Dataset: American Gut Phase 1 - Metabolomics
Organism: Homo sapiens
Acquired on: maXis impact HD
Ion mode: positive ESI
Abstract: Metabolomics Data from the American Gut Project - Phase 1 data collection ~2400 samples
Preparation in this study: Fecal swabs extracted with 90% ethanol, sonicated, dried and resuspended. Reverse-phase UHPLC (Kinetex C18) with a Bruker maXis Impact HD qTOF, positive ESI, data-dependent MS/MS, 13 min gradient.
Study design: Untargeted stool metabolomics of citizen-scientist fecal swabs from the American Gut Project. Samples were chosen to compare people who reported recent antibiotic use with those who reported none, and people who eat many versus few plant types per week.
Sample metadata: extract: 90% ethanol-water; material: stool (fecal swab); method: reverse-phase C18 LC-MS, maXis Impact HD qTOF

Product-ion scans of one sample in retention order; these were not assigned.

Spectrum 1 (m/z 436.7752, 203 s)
#Peak m/z;Int.
89.058;78
133.084;100
155.097;35
177.112;75
188.102;19
199.128;30
210.119;30
221.139;28
428.260;22
435.218;56

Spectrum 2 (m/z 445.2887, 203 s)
#Peak m/z;Int.
89.058;100
133.084;53
155.097;19
166.089;18
177.113;50
188.102;28
210.117;29
221.136;25
428.260;34
439.253;28

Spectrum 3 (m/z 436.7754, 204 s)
#Peak m/z;Int.
87.045;13
89.058;70
133.085;100
155.099;16
177.111;48
199.124;23
221.137;20
265.165;13
428.261;17
435.216;26

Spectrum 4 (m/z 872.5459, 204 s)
#Peak m/z;Int.
89.057;28
133.084;60
135.005;15
177.112;32
243.122;11
535.208;15
623.048;11
855.512;12
870.154;11
872.552;100

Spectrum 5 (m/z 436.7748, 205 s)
#Peak m/z;Int.
89.058;100
133.085;70
155.099;24
177.111;56
188.103;19
199.126;16
221.137;22
243.153;21
265.163;20
428.267;15

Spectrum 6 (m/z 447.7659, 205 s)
#Peak m/z;Int.
89.058;100
133.084;66
144.075;30
166.087;43
177.113;39
188.100;42
221.140;30
232.127;42
428.260;32
439.251;81

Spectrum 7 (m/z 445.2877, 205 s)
#Peak m/z;Int.
89.058;98
133.084;86
166.091;30
177.111;100
188.103;27
210.116;61
221.133;70
428.268;92
428.759;62
439.250;37

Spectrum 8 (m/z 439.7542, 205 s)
#Peak m/z;Int.
89.058;100
90.060;9
133.086;39
134.086;13
144.077;34
177.110;23
188.102;25
210.112;21
265.160;11
437.238;12

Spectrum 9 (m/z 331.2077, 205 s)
#Peak m/z;Int.
139.075;3
149.060;2
167.097;2
177.116;3
210.076;3
226.054;2
301.113;2
308.222;2
329.190;10
331.209;100

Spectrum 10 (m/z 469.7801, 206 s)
#Peak m/z;Int.
89.058;100
133.085;97
166.089;41
177.115;32
188.102;26
221.138;38
450.276;32
459.299;23
461.268;34
461.769;26

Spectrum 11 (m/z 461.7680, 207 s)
#Peak m/z;Int.
89.058;100
133.085;74
144.078;9
155.098;11
166.086;10
177.112;32
199.128;15
221.137;19
232.128;8
243.155;12

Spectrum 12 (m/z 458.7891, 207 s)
#Peak m/z;Int.
89.058;95
124.080;20
133.085;100
155.098;33
177.111;77
199.125;18
221.139;47
243.152;18
450.275;15
457.233;33

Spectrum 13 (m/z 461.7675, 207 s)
#Peak m/z;Int.
89.059;100
107.066;15
133.084;83
166.088;46
177.112;45
178.112;15
188.102;23
199.125;22
210.115;22
265.166;18

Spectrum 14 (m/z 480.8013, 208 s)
#Peak m/z;Int.
89.057;58
102.068;17
133.084;100
177.110;77
188.104;11
199.124;19
221.140;18
243.149;10
265.168;11
479.247;38

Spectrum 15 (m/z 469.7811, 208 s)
#Peak m/z;Int.
80.055;15
89.060;70
124.081;12
133.084;100
177.111;40
188.102;17
199.129;10
276.154;11
450.788;13
461.765;20

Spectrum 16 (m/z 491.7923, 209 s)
#Peak m/z;Int.
89.058;100
133.084;91
177.110;42
178.119;21
221.136;46
232.128;21
472.290;23
480.801;24
483.276;53
483.780;21

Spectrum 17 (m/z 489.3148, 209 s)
#Peak m/z;Int.
89.057;50
133.085;100
177.111;49
221.137;24
254.140;17
472.290;33
480.799;33
481.298;22
483.283;42
483.782;20

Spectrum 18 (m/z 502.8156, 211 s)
#Peak m/z;Int.
89.059;100
133.085;74
144.077;13
166.092;18
177.111;43
188.102;24
221.135;28
243.149;22
353.221;16
501.260;38

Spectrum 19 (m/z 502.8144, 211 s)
#Peak m/z;Int.
89.058;84
124.080;9
133.084;100
166.091;10
177.111;54
199.125;20
221.137;27
243.151;11
494.299;9
501.260;26

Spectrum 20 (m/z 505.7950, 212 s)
#Peak m/z;Int.
89.058;71
90.063;21
133.086;100
144.077;20
166.087;21
177.112;53
188.101;13
210.120;14
221.138;34
371.225;13

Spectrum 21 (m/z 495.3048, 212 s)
#Peak m/z;Int.
80.054;19
89.058;83
102.068;11
133.085;100
155.099;40
177.112;79
178.116;11
199.124;15
221.142;21
291.136;12

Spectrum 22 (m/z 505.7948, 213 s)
#Peak m/z;Int.
87.042;26
89.059;100
133.084;74
144.074;26
166.089;26
177.110;76
210.117;29
221.135;28
265.172;12
276.150;13

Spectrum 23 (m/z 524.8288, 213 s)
#Peak m/z;Int.
87.043;11
89.059;75
133.085;100
166.088;20
177.111;32
188.099;10
221.137;28
265.165;13
283.170;11
523.271;33

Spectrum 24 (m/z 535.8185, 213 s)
#Peak m/z;Int.
89.059;100
133.085;63
144.075;29
166.091;21
177.110;49
193.048;37
525.324;29
527.307;63
527.810;48
535.821;43

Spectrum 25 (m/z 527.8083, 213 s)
#Peak m/z;Int.
87.043;33
89.058;85
133.085;100
155.095;16
177.113;63
188.104;25
210.115;33
221.136;22
232.127;16
265.164;17

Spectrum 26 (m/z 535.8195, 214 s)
#Peak m/z;Int.
89.058;67
133.085;100
166.091;26
177.108;38
193.049;65
524.832;29
525.327;45
527.309;71
527.809;43
535.817;48

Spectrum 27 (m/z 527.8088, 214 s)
#Peak m/z;Int.
89.060;73
131.069;19
133.085;100
134.087;19
166.091;29
177.109;65
199.128;24
232.129;14
243.151;15
265.164;20

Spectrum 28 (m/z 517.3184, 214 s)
#Peak m/z;Int.
89.058;100
102.065;17
111.071;13
124.079;24
133.084;61
146.093;20
155.098;23
177.112;64
193.047;17
221.139;30

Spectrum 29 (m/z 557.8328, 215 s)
#Peak m/z;Int.
89.058;100
133.085;78
177.111;97
254.140;50
546.845;36
547.337;38
549.322;84
549.822;98
555.354;44
557.829;79

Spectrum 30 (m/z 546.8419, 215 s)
#Peak m/z;Int.
87.044;24
89.058;55
133.085;100
155.100;15
177.112;35
199.122;13
221.138;31
243.160;14
317.702;17
545.292;19

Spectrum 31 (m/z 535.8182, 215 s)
#Peak m/z;Int.
89.058;93
124.082;19
133.085;100
166.092;28
177.112;50
193.049;25
199.123;40
243.151;23
524.825;19
527.313;35

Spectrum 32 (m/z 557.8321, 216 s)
#Peak m/z;Int.
89.058;87
133.084;87
144.077;33
177.111;100
188.102;32
232.126;36
549.319;84
549.826;34
555.358;36
557.829;84

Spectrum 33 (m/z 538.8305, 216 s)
#Peak m/z;Int.
87.041;9
89.059;63
124.080;19
133.084;100
146.093;10
155.099;22
177.112;53
199.124;29
221.141;10
527.309;11

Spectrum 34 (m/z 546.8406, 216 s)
#Peak m/z;Int.
89.059;69
117.089;12
133.083;100
155.100;13
177.112;46
199.126;17
210.116;16
221.139;20
309.191;15
545.286;29

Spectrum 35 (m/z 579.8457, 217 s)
#Peak m/z;Int.
89.058;80
133.084;83
177.110;62
193.049;83
568.853;46
569.358;58
571.337;63
571.828;44
577.874;40
579.844;100

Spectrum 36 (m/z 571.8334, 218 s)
#Peak m/z;Int.
89.059;100
133.085;82
144.074;14
166.089;28
177.110;44
188.101;21
199.124;16
221.138;31
232.129;14
276.153;13

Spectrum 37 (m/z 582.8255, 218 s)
#Peak m/z;Int.
89.058;43
133.085;47
144.075;21
188.102;16
193.049;66
571.331;24
571.838;36
579.848;60
580.850;23
582.826;100

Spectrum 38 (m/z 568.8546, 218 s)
#Peak m/z;Int.
89.058;42
133.084;100
144.073;15
177.112;48
188.102;23
199.124;22
221.137;21
243.155;12
567.298;25
568.850;18

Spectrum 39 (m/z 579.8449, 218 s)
#Peak m/z;Int.
89.059;67
133.085;94
177.110;32
188.102;22
193.048;43
568.854;47
571.334;50
571.832;21
577.875;33
579.844;100

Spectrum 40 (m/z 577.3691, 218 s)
#Peak m/z;Int.
87.042;42
89.058;76
133.086;67
149.024;36
177.111;42
193.048;57
568.856;100
569.362;36
571.338;57
577.370;66

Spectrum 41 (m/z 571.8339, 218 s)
#Peak m/z;Int.
87.043;9
89.059;56
133.084;100
166.089;11
175.094;10
177.111;32
188.102;13
199.124;16
221.136;29
254.140;17

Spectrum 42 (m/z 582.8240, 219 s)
#Peak m/z;Int.
89.059;86
133.084;68
177.110;74
193.046;19
221.138;33
254.143;19
571.334;34
579.840;42
580.349;29
582.825;100

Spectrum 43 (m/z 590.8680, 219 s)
#Peak m/z;Int.
87.041;14
89.059;100
133.084;93
177.112;52
188.106;14
199.127;14
221.137;17
254.144;18
589.308;19
590.863;18

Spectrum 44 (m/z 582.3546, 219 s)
#Peak m/z;Int.
89.059;100
133.084;97
177.110;56
199.125;34
221.139;39
237.075;24
265.164;19
579.848;34
580.302;27
580.342;22

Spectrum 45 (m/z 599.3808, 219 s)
#Peak m/z;Int.
89.058;100
133.085;62
177.111;35
221.133;45
254.142;31
590.867;82
591.375;46
593.346;78
593.850;38
599.381;47

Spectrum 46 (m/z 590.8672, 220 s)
#Peak m/z;Int.
89.058;85
133.084;100
144.078;15
166.089;15
177.111;66
221.138;38
232.127;23
265.164;17
589.316;48
590.861;20

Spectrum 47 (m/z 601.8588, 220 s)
#Peak m/z;Int.
89.058;57
133.085;75
144.077;25
177.112;34
254.140;37
590.866;31
593.348;34
599.383;34
599.887;47
601.857;100

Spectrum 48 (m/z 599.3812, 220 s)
#Peak m/z;Int.
80.055;41
87.044;44
89.058;94
133.084;100
177.112;50
221.138;48
590.875;78
591.366;71
593.349;51
599.379;87

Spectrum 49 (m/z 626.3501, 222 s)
#Peak m/z;Int.
89.059;8
133.085;12
193.048;8
541.008;7
615.362;7
623.031;100
623.875;11
624.032;23
624.369;8
626.350;26

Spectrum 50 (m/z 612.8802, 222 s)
#Peak m/z;Int.
89.059;50
133.085;100
166.086;17
177.111;25
188.106;13
199.129;22
221.138;29
232.129;27
611.325;23
612.882;22

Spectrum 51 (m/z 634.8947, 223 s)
#Peak m/z;Int.
89.059;100
133.085;93
144.076;19
177.109;58
199.125;15
276.161;15
353.222;13
631.873;16
633.330;18
634.902;32

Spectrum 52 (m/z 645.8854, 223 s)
#Peak m/z;Int.
89.059;89
133.085;57
144.079;25
177.108;37
634.884;27
637.366;29
637.870;25
643.413;48
643.917;29
645.885;100

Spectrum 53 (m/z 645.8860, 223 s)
#Peak m/z;Int.
89.059;43
133.085;96
177.112;33
634.893;45
637.374;28
637.877;40
643.408;69
643.912;42
644.012;30
645.889;100

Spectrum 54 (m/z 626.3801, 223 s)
#Peak m/z;Int.
89.058;15
133.084;18
177.111;8
243.150;5
245.937;5
247.931;5
476.995;5
622.029;8
623.031;100
624.034;27

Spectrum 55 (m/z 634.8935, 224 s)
#Peak m/z;Int.
89.058;68
133.083;100
177.111;66
221.140;16
243.151;12
254.143;15
309.191;11
633.320;16
633.360;14
634.884;12

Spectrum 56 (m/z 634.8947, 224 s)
#Peak m/z;Int.
89.060;77
124.079;18
133.085;100
177.111;65
199.126;17
221.136;25
232.129;16
265.161;21
295.698;18
633.338;19

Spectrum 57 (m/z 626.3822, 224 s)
#Peak m/z;Int.
89.059;11
133.085;10
177.110;11
245.938;7
247.930;7
541.012;5
559.020;4
622.032;5
623.032;100
624.031;22

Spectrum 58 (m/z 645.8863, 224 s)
#Peak m/z;Int.
89.058;77
133.086;100
177.112;34
221.139;34
634.895;18
637.377;31
643.400;20
643.907;32
644.011;30
645.890;62

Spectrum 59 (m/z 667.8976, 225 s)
#Peak m/z;Int.
89.059;43
133.084;100
177.111;44
193.048;62
194.055;29
237.080;27
659.892;29
665.423;55
665.922;66
667.902;80

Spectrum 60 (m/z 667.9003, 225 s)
#Peak m/z;Int.
89.058;100
133.085;37
177.111;27
221.140;29
656.909;27
659.383;30
659.884;27
665.418;50
665.926;44
667.905;77

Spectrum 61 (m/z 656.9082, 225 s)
#Peak m/z;Int.
87.042;37
89.058;100
133.084;83
144.073;18
166.089;30
177.114;32
221.136;28
232.126;20
243.150;25
655.345;23

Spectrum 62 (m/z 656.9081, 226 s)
#Peak m/z;Int.
89.058;42
133.083;100
135.102;17
155.097;17
177.110;48
199.124;15
221.140;26
265.160;20
295.688;18
655.347;15

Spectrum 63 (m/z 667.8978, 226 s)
#Peak m/z;Int.
89.059;100
133.084;67
177.111;29
221.135;25
656.912;44
659.387;19
659.892;24
665.417;50
665.923;35
667.901;51

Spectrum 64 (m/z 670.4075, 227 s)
#Peak m/z;Int.
80.054;14
89.059;100
133.085;52
161.124;14
168.102;21
177.109;36
265.165;21
529.330;14
667.903;18
668.396;35

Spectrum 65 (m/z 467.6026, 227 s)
#Peak m/z;Int.
89.059;100
133.085;70
144.078;43
177.110;44
188.103;23
221.131;15
254.146;15
287.177;20
301.753;12
454.939;16

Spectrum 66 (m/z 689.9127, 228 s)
#Peak m/z;Int.
89.059;56
133.084;100
177.110;51
210.115;15
254.143;16
295.689;17
678.919;16
687.431;88
687.940;40
689.909;64

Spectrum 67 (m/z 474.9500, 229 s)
#Peak m/z;Int.
89.058;100
133.084;67
146.092;31
155.102;30
177.112;80
210.125;27
221.111;15
221.137;25
243.152;15
265.163;14

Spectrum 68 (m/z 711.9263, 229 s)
#Peak m/z;Int.
80.054;26
89.060;54
133.084;60
146.088;20
177.110;36
458.781;19
700.934;32
709.449;73
709.954;73
711.922;100

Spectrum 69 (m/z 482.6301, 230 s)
#Peak m/z;Int.
89.059;66
102.067;30
124.085;16
133.084;100
134.089;14
155.099;21
166.089;23
177.111;40
188.101;14
221.141;16

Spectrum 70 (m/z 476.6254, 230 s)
#Peak m/z;Int.
80.053;29
87.042;26
89.058;65
102.065;18
133.085;100
155.100;41
177.112;23
199.123;21
221.142;11
243.155;13

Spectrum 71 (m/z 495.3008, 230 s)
#Peak m/z;Int.
89.057;100
90.061;17
124.079;42
133.085;90
155.095;19
177.112;51
178.117;16
199.125;22
221.139;25
232.125;17

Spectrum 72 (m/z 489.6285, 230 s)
#Peak m/z;Int.
80.054;30
89.058;100
90.066;20
102.067;27
124.080;24
133.085;93
155.098;28
166.086;24
168.104;19
177.111;74

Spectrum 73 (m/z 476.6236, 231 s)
#Peak m/z;Int.
89.059;97
102.064;21
124.079;21
133.086;100
155.102;28
164.103;24
175.077;14
177.110;37
193.074;15
227.089;14

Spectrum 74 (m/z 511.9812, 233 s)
#Peak m/z;Int.
89.058;100
102.067;24
124.077;24
133.084;96
144.078;36
146.092;23
177.111;79
188.098;23
215.126;29
221.132;32

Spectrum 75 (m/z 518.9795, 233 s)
#Peak m/z;Int.
89.059;44
124.080;34
133.084;100
144.073;38
146.095;20
177.111;62
188.106;19
221.140;25
243.153;22
254.139;27

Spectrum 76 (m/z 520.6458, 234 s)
#Peak m/z;Int.
89.058;63
102.066;30
124.082;22
133.084;100
146.092;31
155.095;21
177.111;31
199.127;17
221.139;42
276.161;18

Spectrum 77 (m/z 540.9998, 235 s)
#Peak m/z;Int.
89.059;41
124.078;18
133.084;100
146.094;20
155.100;18
177.113;76
188.105;23
199.122;26
210.118;38
221.137;22

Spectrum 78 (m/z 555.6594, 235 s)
#Peak m/z;Int.
89.058;75
90.060;14
102.069;14
133.086;100
144.071;14
177.111;21
221.140;21
243.153;22
437.245;16
548.327;20

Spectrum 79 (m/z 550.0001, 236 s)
#Peak m/z;Int.
80.056;15
89.058;41
133.085;100
144.075;15
146.093;12
155.100;22
177.110;49
188.106;15
199.124;14
243.149;15

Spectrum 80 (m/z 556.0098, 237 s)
#Peak m/z;Int.
89.058;54
102.066;20
124.080;15
133.084;100
177.111;33
188.105;15
210.117;23
221.141;19
243.149;15
254.140;16

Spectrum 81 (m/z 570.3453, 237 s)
#Peak m/z;Int.
89.057;35
124.081;17
133.084;100
177.112;18
190.124;17
199.124;27
210.109;17
212.155;18
232.128;20
555.685;15

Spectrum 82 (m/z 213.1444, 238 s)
#Peak m/z;Int.
81.028;8
83.084;6
89.055;6
125.985;7
195.123;16
200.107;11
213.144;100

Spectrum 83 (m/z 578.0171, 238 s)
#Peak m/z;Int.
80.054;17
89.059;100
124.081;22
133.084;53
155.100;35
177.111;69
199.123;16
243.149;16
298.170;21
569.310;15

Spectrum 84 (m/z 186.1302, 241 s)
#Peak m/z;Int.
79.024;13
127.092;11
163.115;100
170.062;7
179.953;8
181.126;38
186.131;21

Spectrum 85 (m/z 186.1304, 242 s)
#Peak m/z;Int.
100.062;6
107.051;9
127.096;22
145.102;10
149.971;7
163.115;100
179.995;9
181.017;6
181.125;36
186.129;12

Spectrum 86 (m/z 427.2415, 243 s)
#Peak m/z;Int.
172.117;8
196.087;9
252.082;6
256.100;8
259.148;7
312.875;9
354.238;8
358.185;9
375.110;6
427.246;100

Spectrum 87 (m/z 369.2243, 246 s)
#Peak m/z;Int.
201.862;5
225.168;5
297.987;5
304.169;5
331.105;6
350.181;5
351.956;5
353.251;5
367.215;5
369.227;100

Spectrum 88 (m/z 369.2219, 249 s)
#Peak m/z;Int.
132.985;8
145.096;8
177.009;8
190.909;7
212.912;6
277.200;8
291.174;6
297.994;11
367.209;11
369.225;100

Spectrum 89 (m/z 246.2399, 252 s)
#Peak m/z;Int.
95.085;6
102.089;5
124.084;46
125.087;5
152.112;5
175.084;6
177.106;8
185.885;7
217.139;8
246.243;100

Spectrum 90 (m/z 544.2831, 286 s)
#Peak m/z;Int.
117.090;100
134.969;10
175.130;39
176.134;12
233.170;34
304.225;10
311.753;10
541.299;12
542.254;10
542.299;13

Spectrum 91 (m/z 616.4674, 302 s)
#Peak m/z;Int.
245.931;56
246.919;66
247.931;65
267.939;86
287.953;45
351.961;73
393.972;100
455.986;55
540.007;74
616.461;50

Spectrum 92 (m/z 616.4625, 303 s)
#Peak m/z;Int.
212.917;36
245.938;97
247.931;63
267.941;51
285.950;48
413.975;54
475.993;50
540.003;100
599.444;36
616.468;57

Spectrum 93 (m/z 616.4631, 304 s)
#Peak m/z;Int.
212.912;57
243.939;94
246.919;67
247.930;56
267.938;56
289.949;66
329.956;55
331.950;56
540.004;69
616.472;100

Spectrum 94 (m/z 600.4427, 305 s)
#Peak m/z;Int.
117.090;100
175.127;36
193.049;13
194.028;9
233.172;14
280.149;9
343.134;9
454.110;8
597.330;19
597.821;17

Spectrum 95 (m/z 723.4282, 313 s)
#Peak m/z;Int.
200.108;6
331.165;12
357.166;6
408.247;6
411.251;100
412.251;14
413.254;21
427.235;11
703.306;8
721.430;7

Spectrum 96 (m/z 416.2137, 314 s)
#Peak m/z;Int.
119.084;100
120.088;11
135.080;11
281.140;4

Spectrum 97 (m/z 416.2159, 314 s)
#Peak m/z;Int.
119.085;100
120.087;13
135.083;13
357.148;5

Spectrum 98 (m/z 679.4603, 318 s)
#Peak m/z;Int.
124.072;7
227.144;6
280.236;9
330.213;10
335.169;7
469.254;7
560.810;7
645.318;6
672.299;8
679.461;100

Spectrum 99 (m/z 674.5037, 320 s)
#Peak m/z;Int.
117.091;46
154.938;44
175.135;75
293.230;37
317.067;42
331.229;39
657.474;56
658.479;48
671.323;44
674.512;100

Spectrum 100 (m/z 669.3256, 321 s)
#Peak m/z;Int.
199.130;6
218.085;7
249.793;9
276.163;11
333.256;10
335.267;7
357.148;100
358.151;22
450.759;7
565.026;7
